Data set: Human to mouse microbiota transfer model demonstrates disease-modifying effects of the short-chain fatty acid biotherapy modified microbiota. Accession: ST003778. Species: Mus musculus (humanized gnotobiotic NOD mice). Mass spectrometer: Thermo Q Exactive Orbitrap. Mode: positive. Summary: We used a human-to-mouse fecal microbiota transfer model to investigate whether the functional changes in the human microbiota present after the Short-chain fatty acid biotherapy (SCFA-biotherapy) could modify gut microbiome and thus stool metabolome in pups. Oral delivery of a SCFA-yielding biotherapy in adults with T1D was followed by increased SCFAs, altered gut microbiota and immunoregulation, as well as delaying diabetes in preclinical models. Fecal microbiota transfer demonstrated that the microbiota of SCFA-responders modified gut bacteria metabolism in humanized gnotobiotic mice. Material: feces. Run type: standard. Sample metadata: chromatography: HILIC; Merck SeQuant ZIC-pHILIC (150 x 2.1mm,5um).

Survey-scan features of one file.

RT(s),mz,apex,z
767,946.7969,1.2e5,-
768,340.3026,3.0e5,-
768,758.8206,2.2e5,-
768,676.8118,1.3e5,-
769,97.0758,4.5e5,-
769,151.0966,1.6e5,-
769,682.5215,1.5e5,-
769,198.1857,1.1e5,-
770,256.0820,2.8e5,-
770,226.9049,2.5e5,-
770,220.1336,1.7e5,-
770,180.0885,8.1e5,-
770,252.9286,4.4e5,-
770,292.8766,2.8e5,-
770,343.3069,2.7e5,-
770,778.8303,2.1e5,-
770,163.1232,1.5e5,-
770,392.2879,1.5e5,-
770,106.0864,1.1e5,-
771,143.1237,4.2e5,-
771,395.2159,3.2e5,-
771,142.0867,1.7e5,-
771,486.8357,1.5e5,-
771,414.8507,1.4e5,-
772,97.0760,6.3e5,-
772,610.8659,2.9e5,-
772,106.9716,2.5e5,-
772,124.0396,1.8e5,-
772,702.4964,1.6e5,-
772,508.8474,1.5e5,-
773,526.8842,7.0e5,-
773,98.0839,2.9e5,-
773,440.8298,2.7e5,-
773,88.0758,2.6e5,-
773,177.0552,1.9e5,-
774,380.9008,5.7e5,-
774,632.8484,4.6e5,-
774,212.0743,4.6e5,-
774,96.9574,3.8e5,-
774,355.2235,2.0e5,-
775,163.0757,5.1e5,-
775,424.8649,3.2e5,-
775,165.0647,1.9e5,-
776,548.8661,5.5e5,-
776,171.1496,3.6e5,-
776,334.8659,3.1e5,-
776,130.9667,1.8e5,-
777,298.1499,6.1e5,-
777,298.0868,5.1e5,-
777,114.0915,2.7e5,-
777,166.0649,2.5e5,-
777,362.2415,2.2e5,-
777,213.1781,2.2e5,-
777,227.1877,2.1e5,-
778,340.8816,8.2e5,-
778,212.9361,2.5e5,-
778,654.8295,2.5e5,-
778,320.0972,2.2e5,-
778,92.0425,1.5e5,-
779,149.0458,9.9e5,-
779,351.7521,8.7e5,-
779,163.1103,5.0e5,-
779,349.7665,4.0e5,-
779,212.1766,1.7e5,-
779,229.1817,1.6e5,-
779,101.1155,1.4e5,-
779,142.0974,1.1e5,-
780,701.4934,4.0e5,-
780,212.1291,3.5e5,-
780,167.0566,2.9e5,-
780,694.8481,2.9e5,-
780,241.1549,2.6e5,-
780,278.2123,2.2e5,-
780,85.0639,1.8e5,-
780,212.0152,1.6e5,-
780,118.0500,1.3e5,-
781,884.7943,2.5e5,-
781,343.3070,2.4e5,-
781,596.2179,1.9e5,-
781,232.1548,1.5e5,-
782,162.0986,1.0e6,-
782,298.0795,7.4e5,-
782,324.1116,4.1e5,-
782,250.1189,3.7e5,-
782,167.0696,3.4e5,-
782,124.0507,3.0e5,-
782,279.0320,2.4e5,-
782,177.1021,1.6e5,-
782,220.1337,1.6e5,-
782,231.1342,1.3e5,-
783,475.3258,7.8e5,1
783,298.1429,4.5e5,-
783,158.1542,3.9e5,-
783,158.0815,1.7e5,-
783,89.1074,1.3e5,-
783,113.0711,9.6e4,-
784,162.1310,5.4e5,-
784,298.1607,3.7e5,-
784,298.0585,3.7e5,-
784,570.8484,3.7e5,-
